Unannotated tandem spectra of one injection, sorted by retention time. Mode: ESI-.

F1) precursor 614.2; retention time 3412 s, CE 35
mz_array = { 613.9, 605.0, 600.6, 596.1, 593.8, 591.2, 575.1, 568.0, 556.8, 555.7, 546.3, 543.2, 518.1, 485.2, 482.3, 445.6, 348.0, 273.1 };
intensity_array = { 23, 69, 12, 100, 19, 61, 26, 24, 7, 56, 73, 56, 43, 12, 91, 12, 24, 13 };

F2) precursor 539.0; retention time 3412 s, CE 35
mz_array = { 538.7, 521.1, 518.7, 503.3, 494.8, 492.8, 442.3, 431.1, 280.9 };
intensity_array = { 4, 4, 3, 3, 4, 4, 4, 100, 4 };

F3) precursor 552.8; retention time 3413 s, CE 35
mz_array = { 535.1, 530.9, 517.2, 516.1, 514.2, 508.2, 506.9, 491.3, 485.1, 476.5, 469.3, 457.4, 456.4, 444.4, 439.1, 407.3, 346.9, 311.1, 293.0, 282.2, 223.0, 221.8 };
intensity_array = { 30, 11, 15, 15, 16, 3, 8, 3, 6, 4, 15, 20, 100, 4, 4, 20, 8, 11, 28, 5, 26, 58 };

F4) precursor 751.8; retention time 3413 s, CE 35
mz_array = { 735.0, 733.8, 731.4, 723.7, 721.4, 705.7, 696.5, 694.0, 683.8, 563.0, 484.6 };
intensity_array = { 30, 63, 95, 100, 27, 62, 43, 33, 46, 17, 56 };

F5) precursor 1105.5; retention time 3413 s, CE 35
mz_array = { 1086.1, 1068.2, 1066.0, 1063.6, 867.0, 835.7, 764.2 };
intensity_array = { 68, 100, 19, 10, 9, 17, 17 };

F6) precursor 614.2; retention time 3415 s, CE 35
mz_array = { 614.1, 604.6, 599.8, 596.3, 594.7, 592.0, 577.7, 576.0, 570.4, 568.0, 539.7, 529.9, 527.7, 522.3, 518.0, 473.9, 466.3, 422.5, 415.2, 399.2, 336.2, 293.2 };
intensity_array = { 30, 26, 40, 100, 23, 19, 39, 48, 63, 83, 31, 26, 21, 19, 94, 57, 26, 23, 17, 39, 26, 33 };

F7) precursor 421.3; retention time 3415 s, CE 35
mz_array = { 411.9, 403.9, 402.9, 399.2, 386.3, 385.3, 384.2, 377.2, 375.2, 357.4, 355.1, 354.2, 352.9, 341.4, 325.4, 317.3, 315.4, 303.0, 257.3, 243.0, 229.1, 211.0 };
intensity_array = { 16, 5, 25, 5, 19, 2, 9, 23, 100, 32, 16, 3, 4, 3, 5, 3, 5, 2, 3, 13, 3, 3 };

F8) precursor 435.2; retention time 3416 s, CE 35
mz_array = { 425.9, 419.1, 417.4, 416.8, 400.3, 399.4, 397.1, 393.0, 390.9, 389.1, 371.1, 357.9, 352.2, 351.3, 339.1, 337.2, 335.2, 305.1, 301.4, 290.2, 283.0, 275.5 };
intensity_array = { 7, 5, 25, 25, 8, 12, 5, 11, 13, 100, 16, 4, 4, 6, 10, 5, 15, 8, 10, 5, 10, 15 };

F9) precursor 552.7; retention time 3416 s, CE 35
mz_array = { 536.9, 535.2, 534.1, 525.3, 520.0, 516.1, 509.3, 508.2, 507.3, 506.3, 505.3, 490.2, 484.8, 481.3, 456.4, 454.3, 443.0, 360.3, 309.9, 221.7, 220.0, 203.9 };
intensity_array = { 8, 30, 9, 30, 13, 39, 31, 10, 33, 33, 7, 22, 18, 11, 100, 7, 12, 23, 16, 59, 22, 11 };

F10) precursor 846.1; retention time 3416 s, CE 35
mz_array = { 845.7, 836.4, 826.2, 808.3, 807.6, 799.7, 790.6, 788.9, 778.9, 731.1, 723.0, 714.7, 500.1 };
intensity_array = { 36, 35, 33, 19, 70, 31, 61, 12, 37, 22, 100, 11, 35 };

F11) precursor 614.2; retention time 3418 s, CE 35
mz_array = { 595.3, 585.9, 579.0, 573.9, 569.0, 567.6, 551.4, 546.2, 543.4, 524.1, 510.2, 429.5, 225.8 };
intensity_array = { 77, 10, 13, 22, 36, 100, 27, 26, 23, 47, 18, 19, 50 };

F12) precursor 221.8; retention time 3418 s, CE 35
mz_array = { 221.9, 205.1, 203.8, 201.2, 194.2, 178.1, 176.9, 165.2, 129.1 };
intensity_array = { 13, 15, 100, 3, 2, 3, 8, 3, 2 };

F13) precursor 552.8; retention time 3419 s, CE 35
mz_array = { 546.8, 544.1, 535.5, 534.5, 531.1, 515.7, 514.6, 508.4, 507.0, 493.1, 482.9, 482.1, 480.4, 463.2, 457.3, 456.3, 455.7, 453.7, 239.3, 227.0, 221.7, 203.9 };
intensity_array = { 10, 10, 25, 95, 34, 22, 30, 17, 77, 13, 21, 15, 34, 29, 33, 90, 100, 63, 13, 20, 64, 13 };

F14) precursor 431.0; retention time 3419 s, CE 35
mz_array = { 421.6, 414.2, 413.1, 412.3, 411.4, 401.5, 394.2, 393.5, 387.3, 385.2, 384.2, 374.0, 367.3, 341.3, 335.2, 295.0, 285.1, 281.9, 271.3, 264.1, 181.3, 169.0 };
intensity_array = { 16, 23, 67, 28, 18, 23, 89, 19, 49, 100, 16, 15, 35, 17, 47, 20, 19, 15, 30, 24, 25, 21 };

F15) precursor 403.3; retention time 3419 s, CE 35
mz_array = { 399.5, 388.3, 385.3, 384.7, 374.9, 367.5, 366.0, 365.1, 359.3, 357.2, 339.3, 335.9, 335.2, 327.4, 313.5, 311.0, 307.2, 303.2, 293.2, 233.2, 203.1, 191.0 };
intensity_array = { 6, 7, 51, 27, 7, 9, 9, 11, 32, 100, 40, 5, 9, 3, 3, 14, 15, 5, 10, 5, 9, 3 };

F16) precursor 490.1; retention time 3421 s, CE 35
mz_array = { 471.9, 469.3, 454.2, 452.5, 445.4, 443.8, 431.4 };
intensity_array = { 3, 2, 100, 2, 5, 9, 2 };

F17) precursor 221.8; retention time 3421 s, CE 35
mz_array = { 221.9, 206.1, 205.1, 203.9, 195.3, 177.8 };
intensity_array = { 18, 4, 15, 100, 3, 7 };

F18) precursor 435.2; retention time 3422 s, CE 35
mz_array = { 418.2, 416.9, 400.3, 399.3, 392.4, 391.2, 389.2, 375.4, 373.5, 370.9, 367.0, 354.4, 353.1, 346.2, 333.0, 295.2, 288.9, 283.2, 270.9, 217.5, 210.8, 191.3 };
intensity_array = { 9, 47, 12, 16, 6, 6, 100, 11, 13, 26, 10, 9, 8, 14, 7, 6, 7, 5, 5, 9, 6, 6 };

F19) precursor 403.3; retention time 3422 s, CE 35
mz_array = { 397.1, 385.8, 385.2, 371.0, 367.2, 365.3, 360.1, 358.9, 357.7, 357.1, 339.4, 335.0, 310.9, 309.2, 307.0, 290.4, 289.2, 269.3, 261.1, 258.9, 257.2, 253.2 };
intensity_array = { 20, 8, 54, 13, 14, 15, 13, 8, 37, 100, 52, 15, 14, 11, 14, 23, 26, 9, 8, 8, 9, 13 };

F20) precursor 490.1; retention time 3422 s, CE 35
mz_array = { 473.9, 473.1, 471.1, 465.2, 456.3, 455.3, 454.2, 448.2, 446.5, 445.4, 419.6, 407.0, 315.4 };
intensity_array = { 13, 2, 4, 2, 100, 37, 42, 4, 23, 40, 3, 5, 2 };

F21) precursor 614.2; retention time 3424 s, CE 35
mz_array = { 606.3, 605.2, 597.3, 596.3, 595.4, 576.4, 572.1, 570.4, 567.8, 552.6, 550.9, 549.9, 546.0, 540.3, 498.4, 456.3, 397.3, 341.1, 260.8, 259.2, 246.8 };
intensity_array = { 58, 15, 19, 100, 73, 19, 31, 77, 29, 11, 58, 41, 16, 4, 13, 41, 34, 36, 28, 17, 20 };

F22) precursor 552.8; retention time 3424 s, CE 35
mz_array = { 552.9, 534.9, 528.2, 516.5, 515.8, 514.1, 509.5, 506.7, 478.1, 457.2, 456.3, 452.1, 403.2, 326.1, 221.9 };
intensity_array = { 24, 43, 16, 7, 54, 5, 20, 16, 5, 31, 100, 13, 6, 8, 63 };

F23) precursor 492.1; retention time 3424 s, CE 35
mz_array = { 482.4, 475.0, 474.0, 456.2, 455.3, 454.2, 448.2, 446.4, 445.5, 433.9, 424.5, 407.2, 396.2, 361.5 };
intensity_array = { 5, 4, 7, 100, 19, 31, 7, 11, 30, 3, 3, 5, 7, 3 };

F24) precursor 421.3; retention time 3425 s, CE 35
mz_array = { 405.0, 403.8, 402.9, 386.2, 385.2, 378.4, 377.1, 376.0, 375.2, 367.4, 359.3, 357.4, 343.5, 341.3, 339.4, 336.3, 325.3, 273.1, 271.3, 269.0, 263.2, 229.1 };
intensity_array = { 20, 22, 85, 69, 34, 16, 43, 40, 100, 11, 8, 84, 11, 24, 38, 8, 30, 9, 11, 16, 12, 8 };

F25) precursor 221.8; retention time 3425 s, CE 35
mz_array = { 205.1, 203.9, 194.3, 174.8 };
intensity_array = { 11, 100, 2, 2 };

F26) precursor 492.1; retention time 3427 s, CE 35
mz_array = { 474.5, 473.5, 468.7, 456.4, 455.3, 454.3, 446.3, 445.5, 433.2, 420.5, 407.0, 395.6 };
intensity_array = { 22, 7, 2, 100, 40, 46, 5, 44, 2, 6, 21, 4 };

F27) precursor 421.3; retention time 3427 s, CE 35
mz_array = { 405.3, 403.8, 402.9, 386.1, 385.1, 384.2, 377.2, 375.9, 375.2, 361.3, 357.5, 353.1, 352.0, 343.5, 341.4, 339.6, 335.4, 333.4, 324.9, 265.2, 252.9, 163.1 };
intensity_array = { 11, 11, 28, 27, 14, 6, 17, 5, 100, 4, 71, 13, 10, 9, 12, 4, 10, 8, 4, 7, 4, 6 };

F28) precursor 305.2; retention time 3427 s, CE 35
mz_array = { 288.3, 287.3, 286.2, 285.2, 271.4, 269.2, 261.9, 261.2, 259.0, 243.2, 233.1, 227.2, 210.1, 209.3, 175.0, 147.0 };
intensity_array = { 3, 100, 8, 3, 3, 7, 3, 14, 9, 15, 3, 10, 2, 2, 6, 4 };

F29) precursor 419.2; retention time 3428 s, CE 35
mz_array = { 402.5, 401.2, 397.6, 391.6, 384.2, 383.3, 376.0, 375.3, 373.3, 356.2, 355.3, 331.3, 329.4, 260.9, 237.4, 211.0, 164.7 };
intensity_array = { 4, 23, 7, 6, 17, 8, 5, 13, 100, 2, 24, 4, 3, 2, 3, 2, 4 };

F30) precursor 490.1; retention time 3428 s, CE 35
mz_array = { 482.3, 462.3, 457.8, 454.3, 444.5, 443.5, 428.2, 406.2 };
intensity_array = { 2, 2, 2, 100, 3, 2, 2, 3 };

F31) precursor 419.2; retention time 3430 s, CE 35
mz_array = { 413.5, 410.6, 402.8, 401.1, 390.9, 384.1, 383.0, 382.2, 374.1, 373.2, 355.3, 348.2, 337.4, 329.1, 291.1, 289.2, 282.9, 181.2 };
intensity_array = { 7, 4, 5, 18, 5, 13, 7, 2, 3, 100, 35, 3, 5, 2, 4, 4, 3, 2 };

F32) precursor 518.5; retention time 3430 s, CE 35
mz_array = { 518.8, 518.1, 509.9, 500.7, 499.9, 496.7, 495.1, 483.0, 482.2, 475.5, 473.9, 471.8, 456.6, 446.2, 444.4, 437.3, 435.2, 423.0, 416.5, 390.2, 327.3, 270.9 };
intensity_array = { 4, 3, 28, 16, 36, 34, 6, 10, 100, 8, 16, 16, 3, 20, 14, 17, 30, 8, 4, 6, 4, 7 };

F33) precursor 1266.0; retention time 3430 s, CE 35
mz_array = { 1248.0, 1220.1, 1198.3, 1106.1 };
intensity_array = { 6, 42, 12, 100 };

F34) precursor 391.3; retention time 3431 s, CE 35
mz_array = { 374.2, 373.2, 356.1, 355.3, 353.9, 349.3, 347.7, 347.0, 345.2, 329.0, 327.4, 304.4, 295.1, 293.0, 291.4, 207.1, 151.1, 150.2 };
intensity_array = { 5, 43, 20, 17, 4, 5, 9, 13, 100, 13, 21, 3, 4, 7, 2, 3, 3, 5 };

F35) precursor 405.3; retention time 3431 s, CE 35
mz_array = { 387.2, 378.4, 377.2, 370.1, 361.2, 360.3, 359.3, 351.7, 341.5, 333.6, 309.3, 300.9, 291.1, 261.0, 231.3, 179.2 };
intensity_array = { 21, 3, 2, 16, 3, 5, 100, 5, 37, 4, 5, 3, 3, 5, 3, 3 };

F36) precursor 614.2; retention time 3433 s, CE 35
mz_array = { 613.8, 605.8, 604.8, 596.3, 590.8, 585.1, 578.3, 577.4, 569.7, 567.6, 551.8, 546.4, 533.5, 499.5, 497.7, 493.1, 485.6 };
intensity_array = { 100, 81, 24, 66, 21, 16, 28, 14, 28, 15, 21, 39, 14, 10, 23, 14, 27 };

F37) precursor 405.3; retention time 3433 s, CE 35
mz_array = { 387.2, 370.0, 359.2, 341.4, 337.1, 328.9, 322.0, 291.0 };
intensity_array = { 8, 7, 100, 19, 4, 3, 2, 4 };

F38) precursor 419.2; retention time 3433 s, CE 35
mz_array = { 402.8, 402.0, 401.2, 384.2, 383.3, 378.8, 373.1, 356.9, 355.3, 348.2, 341.3, 339.3, 337.3, 315.6, 305.4, 303.4, 279.3, 241.1, 221.2 };
intensity_array = { 2, 4, 19, 13, 8, 5, 100, 3, 29, 4, 5, 4, 7, 6, 2, 4, 3, 5, 2 };

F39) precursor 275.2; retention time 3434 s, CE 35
mz_array = { 259.3, 257.1 };
intensity_array = { 4, 100 };

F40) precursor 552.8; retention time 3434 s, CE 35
mz_array = { 535.2, 534.2, 532.1, 521.1, 516.0, 514.3, 509.6, 508.2, 505.8, 495.4, 492.5, 487.9, 467.9, 460.4, 457.1, 456.2, 417.0, 396.9, 343.2, 221.8, 219.8, 166.8 };
intensity_array = { 41, 25, 8, 28, 20, 23, 8, 7, 11, 13, 9, 9, 24, 16, 10, 100, 9, 8, 8, 58, 11, 12 };

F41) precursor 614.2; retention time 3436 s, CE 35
mz_array = { 598.7, 596.3, 594.0, 593.1, 586.2, 584.9, 578.3, 577.5, 571.5, 569.2, 568.2, 567.4, 555.0, 551.2, 549.1, 545.8, 533.5, 526.7, 460.2, 454.6, 422.4, 334.4 };
intensity_array = { 33, 35, 100, 41, 22, 16, 13, 22, 14, 81, 66, 20, 47, 51, 56, 8, 23, 14, 18, 10, 27, 18 };

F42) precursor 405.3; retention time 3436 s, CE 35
mz_array = { 388.1, 387.1, 370.1, 363.1, 361.1, 359.2, 351.3, 341.4, 324.9, 313.0, 310.9, 291.1, 151.0 };
intensity_array = { 3, 37, 19, 4, 4, 100, 3, 17, 4, 3, 5, 5, 2 };

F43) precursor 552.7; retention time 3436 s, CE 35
mz_array = { 552.9, 535.1, 522.1, 516.4, 514.6, 509.3, 507.1, 506.1, 478.1, 464.2, 457.4, 456.3, 361.4, 360.1, 351.4, 313.4, 299.3, 282.3, 222.0, 203.9, 203.3, 188.2 };
intensity_array = { 43, 83, 19, 45, 15, 11, 23, 25, 17, 9, 29, 100, 11, 24, 28, 10, 19, 13, 76, 16, 9, 21 };

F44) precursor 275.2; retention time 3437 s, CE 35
mz_array = { 259.2, 257.2, 231.1 };
intensity_array = { 2, 100, 2 };

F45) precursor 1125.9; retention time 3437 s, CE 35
mz_array = { 1116.9, 1067.8, 1049.4, 996.8 };
intensity_array = { 81, 64, 66, 100 };

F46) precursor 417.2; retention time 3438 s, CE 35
mz_array = { 406.3, 400.1, 399.2, 389.1, 379.2, 373.5, 371.4, 370.7, 359.2, 357.1, 354.9, 353.3, 349.1, 335.7, 332.1, 317.5, 293.0, 269.0, 249.1, 244.0, 216.8, 174.9 };
intensity_array = { 4, 14, 32, 9, 22, 10, 89, 39, 8, 5, 6, 100, 24, 5, 14, 9, 13, 11, 5, 16, 8, 8 };

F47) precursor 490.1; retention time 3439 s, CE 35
mz_array = { 484.7, 481.4, 473.0, 468.9, 468.0, 454.3, 452.4, 444.3, 443.3, 375.3, 334.2, 199.0 };
intensity_array = { 3, 2, 4, 2, 3, 100, 3, 4, 3, 3, 3, 3 };

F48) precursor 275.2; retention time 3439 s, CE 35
mz_array = { 259.2, 257.2 };
intensity_array = { 2, 100 };

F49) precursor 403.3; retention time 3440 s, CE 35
mz_array = { 397.4, 388.4, 385.2, 383.3, 368.0, 366.2, 365.3, 359.4, 357.3, 341.4, 339.2, 335.9, 334.9, 318.9, 317.3, 313.2, 311.1, 306.6, 276.1, 247.1, 233.2, 173.0 };
intensity_array = { 14, 9, 90, 16, 10, 26, 26, 10, 72, 10, 100, 12, 9, 10, 20, 6, 17, 26, 11, 11, 20, 38 };

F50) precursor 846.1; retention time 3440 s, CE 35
mz_array = { 836.8, 828.7, 827.6, 826.7, 824.1, 822.4, 819.0, 809.9, 802.7, 801.2, 799.7, 785.1, 704.0, 659.2, 570.4, 496.1 };
intensity_array = { 15, 100, 13, 17, 11, 32, 81, 21, 25, 21, 56, 10, 44, 11, 22, 30 };

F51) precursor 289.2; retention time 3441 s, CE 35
mz_array = { 273.2, 271.2 };
intensity_array = { 3, 100 };

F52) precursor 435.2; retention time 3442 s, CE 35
mz_array = { 426.0, 417.9, 417.2, 416.2, 400.2, 399.3, 391.2, 389.9, 389.1, 379.9, 373.1, 371.4, 345.4, 339.3, 313.4, 305.1, 289.0, 269.3, 227.1, 220.7, 193.1, 157.0 };
intensity_array = { 16, 18, 39, 11, 56, 28, 32, 11, 100, 12, 41, 38, 6, 5, 7, 10, 44, 5, 6, 8, 5, 8 };

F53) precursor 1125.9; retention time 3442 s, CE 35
mz_array = { 1109.5, 1106.4, 1074.3 };
intensity_array = { 100, 28, 50 };

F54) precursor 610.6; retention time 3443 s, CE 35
mz_array = { 604.9, 600.1, 592.8, 591.8, 581.4, 576.3, 572.3, 566.8, 566.1, 565.2, 564.4, 554.3, 542.9, 542.2, 519.1, 515.4, 506.2, 470.2, 456.2, 365.2, 330.0, 297.3 };
intensity_array = { 5, 10, 100, 20, 2, 7, 4, 20, 5, 6, 4, 9, 8, 20, 6, 5, 3, 6, 3, 6, 2, 2 };

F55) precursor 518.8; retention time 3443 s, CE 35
mz_array = { 519.0, 508.7, 501.5, 500.2, 483.3, 482.3, 480.3, 475.7, 473.0, 472.0, 456.3, 455.2, 446.2, 434.9, 423.3, 421.8, 416.3, 405.7, 361.2, 297.0, 289.1, 217.0 };
intensity_array = { 5, 7, 3, 2, 8, 100, 14, 6, 57, 46, 36, 5, 26, 9, 8, 3, 5, 2, 3, 5, 5, 4 };

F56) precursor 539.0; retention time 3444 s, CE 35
mz_array = { 520.8, 517.1, 501.4, 493.0, 492.2, 476.8, 431.1, 281.1 };
intensity_array = { 3, 3, 3, 6, 4, 8, 100, 4 };

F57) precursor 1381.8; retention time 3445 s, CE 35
mz_array = { 1316.6 };
intensity_array = { 100 };

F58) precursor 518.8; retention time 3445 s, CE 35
mz_array = { 519.0, 503.1, 500.9, 499.0, 495.4, 483.4, 482.2, 480.3, 473.5, 472.2, 456.3, 454.1, 450.6, 446.3, 433.8, 428.0, 423.0, 420.3, 405.4, 358.3, 297.3, 260.8 };
intensity_array = { 18, 6, 73, 13, 3, 23, 100, 14, 11, 17, 8, 9, 4, 24, 27, 11, 5, 6, 10, 8, 5, 4 };

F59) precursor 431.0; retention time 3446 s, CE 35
mz_array = { 421.6, 414.0, 413.0, 411.0, 408.2, 394.3, 393.0, 392.2, 388.6, 387.2, 386.0, 385.0, 367.5, 333.6, 331.1, 327.0, 309.4, 306.7, 281.3, 230.9, 218.7, 173.1 };
intensity_array = { 27, 16, 100, 62, 18, 29, 8, 48, 6, 36, 14, 96, 17, 8, 9, 8, 6, 6, 9, 6, 6, 14 };

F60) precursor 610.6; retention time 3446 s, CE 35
mz_array = { 608.9, 592.8, 589.7, 588.2, 574.9, 567.1, 563.6, 544.9, 541.9, 525.6, 520.8, 518.5, 468.3, 423.4, 354.8, 310.1, 222.0 };
intensity_array = { 17, 100, 19, 10, 19, 19, 15, 46, 12, 23, 15, 33, 12, 29, 16, 17, 9 };

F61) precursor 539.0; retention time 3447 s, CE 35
mz_array = { 520.9, 493.2, 483.4, 431.1 };
intensity_array = { 4, 2, 4, 100 };

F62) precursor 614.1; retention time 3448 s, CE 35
mz_array = { 613.8, 598.8, 596.5, 595.2, 586.9, 578.1, 567.4, 556.5, 553.5, 552.4, 542.2, 536.0, 523.9, 517.9, 498.2, 492.8, 369.3 };
intensity_array = { 100, 28, 77, 43, 73, 9, 20, 36, 68, 27, 22, 49, 7, 45, 15, 18, 19 };

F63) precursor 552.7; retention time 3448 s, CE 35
mz_array = { 552.7, 535.0, 533.1, 532.1, 525.7, 516.3, 514.1, 506.5, 498.3, 493.2, 462.3, 457.3, 456.4, 440.5, 416.7, 394.4, 391.1, 385.1, 259.2, 221.8, 220.9, 219.9 };
intensity_array = { 10, 92, 13, 26, 14, 100, 45, 42, 31, 6, 15, 52, 70, 8, 8, 23, 10, 11, 22, 84, 25, 18 };

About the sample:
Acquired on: LTQ-FT (Thermo Fisher Scientific)
Sample: blank or medium control
Data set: LC-MS analysis of parsley
Accession: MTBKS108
